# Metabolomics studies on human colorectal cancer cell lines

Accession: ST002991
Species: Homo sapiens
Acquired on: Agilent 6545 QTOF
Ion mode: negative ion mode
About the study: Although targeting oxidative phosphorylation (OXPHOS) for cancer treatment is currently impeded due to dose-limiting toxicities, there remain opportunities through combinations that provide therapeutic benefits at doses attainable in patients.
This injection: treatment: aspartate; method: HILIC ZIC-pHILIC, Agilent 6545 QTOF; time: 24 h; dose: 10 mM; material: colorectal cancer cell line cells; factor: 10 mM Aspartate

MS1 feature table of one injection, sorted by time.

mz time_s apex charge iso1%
419.253 204 5.4e3 1 38
326.207 204 4.3e3 - -
825.660 204 3.0e3 - -
686.513 204 3.0e3 - -
223.189 204 2.8e3 - -
309.299 204 2.7e3 - -
719.503 204 2.3e3 - -
827.674 204 2.3e3 - -
664.649 204 2.3e3 - -
675.643 204 2.2e3 - -
470.347 204 2.1e3 - -
860.629 204 2.1e3 - -
256.235 205 9.5e3 - -
808.592 205 8.9e3 - -
130.993 205 8.9e3 - -
194.988 205 8.4e3 - -
131.008 205 4.3e3 - -
618.581 205 2.8e3 - -
370.276 205 2.6e3 - -
362.261 205 2.4e3 - -
432.278 205 2.2e3 - -
857.602 205 2.0e3 - -
711.620 205 2.0e3 - -
688.489 205 9.2e3 - -
297.171 205 7.5e3 - -
687.532 205 3.0e3 - -
269.247 205 2.7e3 - -
303.252 205 2.7e3 - -
78.959 205 2.4e3 - -
112.986 205 2.4e3 - -
881.603 205 2.0e3 - -
824.658 206 5.3e3 - -
725.521 206 4.6e3 - -
361.280 206 3.5e3 - -
342.248 206 2.6e3 - -
697.480 206 2.2e3 - -
265.167 207 7.9e3 - -
826.672 207 4.2e3 - -
509.286 207 3.7e3 - -
534.559 207 3.6e3 - -
752.544 207 8.6e3 - -
361.259 207 6.9e3 - -
256.254 207 4.4e3 - -
279.232 208 4.6e3 - -
313.166 208 2.9e3 - -
388.296 208 2.7e3 - -
626.545 208 2.6e3 - -
686.469 208 2.3e3 - -
685.459 208 2.1e3 - -
336.326 209 7.3e3 - -
328.233 209 4.2e3 - -
880.602 209 4.0e3 - -
301.217 209 3.2e3 - -
698.548 209 7.7e3 - -
207.139 209 5.5e3 - -
315.136 209 5.2e3 - -
644.985 209 3.1e3 - -
207.156 209 2.9e3 - -
271.226 209 2.6e3 - -
321.215 209 2.4e3 - -
287.221 209 2.1e3 - -
535.286 209 2.0e3 - -
305.247 210 3.1e3 - -
227.201 211 9.1e3 - -
874.663 211 7.6e3 - -
655.447 211 4.8e3 - -
336.348 211 3.4e3 - -
241.216 211 2.7e3 - -
266.150 211 2.3e3 - -
297.242 211 2.2e3 - -
279.178 211 6.9e3 - -
689.494 211 4.4e3 - -
251.164 211 3.4e3 - -
429.353 211 2.7e3 - -
787.559 212 4.8e3 - -
444.995 212 3.7e3 - -
313.224 212 3.3e3 - -
353.205 212 3.0e3 - -
66.020 212 2.9e3 - -
301.212 212 2.9e3 - -
713.489 212 2.4e3 - -
299.257 212 2.2e3 - -
401.251 212 2.1e3 - -
1044.931 212 2.0e3 - -
731.539 212 2.0e3 - -
180.989 213 8.2e3 - -
267.179 213 5.7e3 - -
544.991 213 3.4e3 - -
735.526 213 3.2e3 - -
327.181 213 3.2e3 - -
61.010 213 3.0e3 - -
250.976 213 2.8e3 - -
809.591 213 2.7e3 - -
324.175 213 2.6e3 - -
480.969 213 2.5e3 - -
341.229 213 2.2e3 - -
235.170 213 7.0e3 - -
225.149 213 4.2e3 - -
771.513 213 2.3e3 - -
227.219 214 3.5e3 - -
315.156 214 3.2e3 - -
281.173 214 2.8e3 - -
337.329 214 2.2e3 - -
771.562 214 2.0e3 - -
220.165 215 3.7e3 - -
875.669 215 3.6e3 - -
337.201 215 3.4e3 - -
193.087 215 2.6e3 - -
231.004 215 5.7e3 - -
89.025 215 5.1e3 - -
380.976 215 4.6e3 - -
250.980 215 2.9e3 - -
220.146 216 7.3e3 - -
236.123 216 5.2e3 - -
247.458 216 4.0e3 - -
272.122 216 3.2e3 - -
616.469 216 3.2e3 - -
268.162 216 2.4e3 - -
321.212 216 2.1e3 - -
271.138 217 9.7e3 - -
221.172 217 8.2e3 - -
313.198 217 6.5e3 - -
244.137 217 6.1e3 - -
223.170 217 6.0e3 - -
120.053 217 4.3e3 - -
291.159 217 3.1e3 - -
296.157 217 2.9e3 - -
368.315 217 2.0e3 - -
60.994 217 5.2e3 - -
744.953 217 4.6e3 - -
235.188 217 3.6e3 - -
351.180 217 3.0e3 - -
299.184 217 2.7e3 - -
109.934 217 2.4e3 - -
295.001 217 2.0e3 - -
199.170 218 5.0e3 - -
244.155 218 3.2e3 - -
209.154 218 3.0e3 - -
118.016 218 2.8e3 - -
335.185 218 2.7e3 - -
387.236 218 2.4e3 - -
817.552 218 2.4e3 - -
418.097 219 3.9e3 - -
222.157 219 2.8e3 - -
307.160 219 2.6e3 - -
242.175 219 2.1e3 - -
199.186 219 2.1e3 - -
314.209 219 2.1e3 - -
794.949 219 4.4e3 - -
341.188 220 4.0e3 - -
241.163 220 3.0e3 - -
430.973 220 2.9e3 - -
850.599 220 2.5e3 - -
522.284 220 2.4e3 - -
121.030 220 2.3e3 - -
833.547 221 7.0e3 - -
353.048 221 5.7e3 - -
494.993 221 3.9e3 - -
353.071 221 3.2e3 - -
273.134 221 3.1e3 - -
229.180 221 2.8e3 - -
89.037 221 2.7e3 - -
314.200 221 2.3e3 - -
433.067 221 2.2e3 - -
477.342 221 2.1e3 - -
370.332 221 9.7e3 - -
280.983 221 8.1e3 - -
267.179 221 4.2e3 - -
599.318 221 2.9e3 - -
373.220 221 2.4e3 - -
181.005 222 4.5e3 - -
245.140 222 2.5e3 - -
671.493 222 2.3e3 - -
341.159 223 6.2e3 1 28
66.010 223 5.3e3 - -
269.159 223 5.0e3 - -
741.524 223 2.5e3 - -
359.233 223 2.2e3 - -
894.942 224 3.4e3 - -
254.222 224 2.9e3 - -
298.156 224 2.4e3 - -
330.189 224 2.0e3 - -
359.206 225 3.0e3 - -
321.209 225 2.7e3 - -
603.986 225 2.2e3 - -
247.456 226 4.5e3 - -
594.987 226 3.4e3 - -
171.138 226 2.9e3 - -
524.298 226 2.9e3 - -
254.219 226 2.4e3 - -
250.976 226 2.7e3 - -
444.995 227 3.8e3 - -
301.163 227 2.5e3 - -
238.145 227 2.3e3 - -
270.206 227 2.2e3 - -
305.176 227 2.2e3 - -
253.163 227 2.1e3 - -
674.493 227 2.0e3 - -
371.335 228 2.8e3 - -
284.287 228 2.2e3 - -
329.191 228 6.9e3 1 26
253.144 228 4.3e3 - -
341.191 228 3.7e3 - -
217.145 228 3.5e3 - -
395.239 228 2.0e3 - -
685.512 229 2.2e3 - -
733.480 229 2.1e3 - -
209.111 230 8.7e3 - -
157.138 230 4.6e3 - -
255.123 230 2.8e3 - -
270.208 230 2.7e3 - -
597.303 230 2.7e3 - -
361.281 230 2.6e3 - -
844.946 230 4.0e3 - -
329.249 230 2.7e3 - -
871.621 230 2.0e3 - -
223.188 232 3.1e3 - -
305.173 232 2.0e3 - -
315.174 233 3.7e3 - -
245.139 233 3.0e3 - -
340.201 233 2.4e3 - -
810.524 233 2.1e3 - -
345.191 234 5.4e3 - -
474.309 234 2.7e3 - -
240.157 234 2.4e3 - -
718.562 234 2.1e3 - -
78.959 234 2.1e3 - -
582.366 234 3.1e3 - -
203.128 234 3.1e3 - -
226.181 234 2.7e3 - -
345.215 234 2.6e3 - -
713.552 234 2.3e3 - -
269.160 235 3.3e3 - -
250.979 235 2.7e3 - -
111.001 235 2.5e3 - -
740.556 235 2.0e3 - -
272.205 235 2.0e3 - -
313.166 236 7.8e3 - -
544.966 236 7.6e3 - -
256.191 236 2.4e3 - -
113.060 236 2.1e3 - -
272.186 237 3.5e3 - -
265.169 237 2.8e3 - -
437.275 237 2.4e3 - -
313.192 238 3.8e3 - -
173.118 238 3.3e3 - -
326.190 238 3.2e3 - -
331.001 238 3.2e3 - -
143.108 238 2.5e3 - -
247.453 238 4.2e3 - -
583.343 238 2.9e3 - -
478.293 239 9.3e3 - -
268.164 239 2.2e3 - -
436.308 240 2.4e3 - -
94.005 240 2.3e3 - -
809.591 240 2.0e3 - -
380.999 241 2.0e3 - -
582.341 242 6.5e3 - -
326.188 242 2.8e3 - -
480.334 242 2.3e3 - -
262.144 242 2.1e3 - -
199.097 242 4.2e3 - -
337.165 242 2.7e3 - -
557.328 242 2.2e3 - -
191.017 242 2.0e3 - -
437.283 242 2.0e3 - -
694.956 243 5.4e3 - -
560.899 243 4.6e3 - -
301.162 243 2.9e3 - -
283.153 243 2.1e3 - -
99.045 244 2.8e3 - -
450.261 244 2.3e3 - -
480.309 244 3.9e3 - -
462.299 244 3.7e3 - -
479.297 244 2.8e3 - -
327.179 244 2.5e3 - -
243.123 244 2.5e3 - -
199.114 244 2.2e3 - -
478.318 245 4.5e3 1 40
330.979 246 5.6e3 - -
554.309 246 2.4e3 - -
331.196 246 2.1e3 - -
307.188 246 2.0e3 - -
436.283 246 5.3e3 - -
331.176 246 3.6e3 - -
688.522 246 2.9e3 - -
258.190 246 2.5e3 - -
345.214 247 2.3e3 - -
315.199 247 2.0e3 - -
311.188 248 6.3e3 - -
556.352 248 2.9e3 - -
250.977 248 2.7e3 - -
888.603 248 2.5e3 - -
556.326 249 6.2e3 - -
258.171 249 4.7e3 - -
315.174 249 2.9e3 - -
584.356 250 3.2e3 - -
211.115 250 2.9e3 - -
603.987 251 2.5e3 - -
188.034 251 2.0e3 - -
436.306 253 2.4e3 - -
594.989 255 3.0e3 - -
201.113 255 2.3e3 - -
281.003 255 3.8e3 - -
452.279 255 3.3e3 - -
197.082 255 3.3e3 - -
359.170 255 2.9e3 - -
209.113 256 3.8e3 - -
257.159 256 2.5e3 - -
257.139 257 5.5e3 - -
285.168 257 2.0e3 - -
239.159 257 6.3e3 - -
211.116 257 3.1e3 - -
603.989 257 3.0e3 - -
224.169 257 2.0e3 - -
433.067 257 2.0e3 - -
269.139 258 4.0e3 - -
138.020 258 4.0e3 - -
265.152 258 3.3e3 - -
582.368 258 2.5e3 - -
994.935 258 2.3e3 - -
228.178 259 9.6e3 1 21
394.997 259 4.3e3 - -
240.160 259 3.0e3 - -
120.053 260 5.9e3 - -
844.577 260 3.5e3 - -
294.199 260 2.9e3 - -
315.178 260 2.8e3 - -
295.002 260 2.5e3 - -
842.552 260 2.2e3 - -
312.177 260 2.0e3 - -
235.189 261 8.8e3 - -
225.109 261 5.2e3 - -
225.089 262 8.4e3 - -
240.100 262 4.8e3 - -
213.112 262 3.4e3 - -
359.201 262 2.0e3 - -
344.999 263 4.0e3 - -
236.173 263 4.0e3 - -
255.158 263 2.3e3 - -
594.962 263 6.1e3 - -
342.185 263 5.0e3 - -
245.003 263 3.3e3 - -
581.959 263 2.0e3 - -
171.103 264 3.2e3 - -
262.145 264 2.5e3 - -
365.159 264 2.0e3 - -
317.160 265 6.5e3 - -
317.183 265 3.5e3 - -
339.220 265 2.5e3 - -
223.189 265 3.4e3 - -
287.148 266 3.7e3 - -
241.107 266 2.8e3 - -
343.171 266 2.3e3 - -
155.071 267 3.9e3 - -
416.111 267 2.2e3 - -
772.558 267 2.1e3 - -
129.070 267 3.0e3 - -
401.167 267 2.4e3 - -
240.142 267 2.3e3 - -
245.918 268 2.3e3 - -
183.102 268 2.0e3 - -
243.124 269 4.8e3 - -
311.187 269 4.7e3 - -
273.133 269 3.5e3 - -
189.130 269 3.4e3 - -
326.031 269 2.2e3 - -
834.611 269 2.2e3 - -
155.087 269 2.2e3 - -
115.076 269 3.2e3 - -
175.097 269 2.7e3 - -
514.674 269 2.0e3 - -
129.055 270 6.6e3 - -
418.098 270 3.4e3 - -
87.008 270 2.8e3 - -
262.143 270 2.3e3 - -
303.165 271 9.3e3 - -
1030.352 271 3.4e3 1 58
247.452 271 3.1e3 - -
301.164 271 2.7e3 - -
435.106 271 2.6e3 - -
245.138 271 2.5e3 - -
257.173 271 2.1e3 - -
385.208 271 2.1e3 - -
214.162 272 8.1e3 - -
189.113 272 6.6e3 - -
289.151 272 6.2e3 - -
197.154 272 5.3e3 - -
236.097 272 4.8e3 - -
227.092 272 3.5e3 - -
203.092 272 3.1e3 - -
526.348 272 3.0e3 1 41
215.092 272 2.6e3 - -
217.107 272 2.5e3 - -
197.171 272 2.3e3 - -
187.097 272 2.3e3 - -
526.374 272 2.2e3 - -
317.189 272 2.1e3 - -
171.066 272 2.1e3 - -
61.998 272 9.7e3 - -
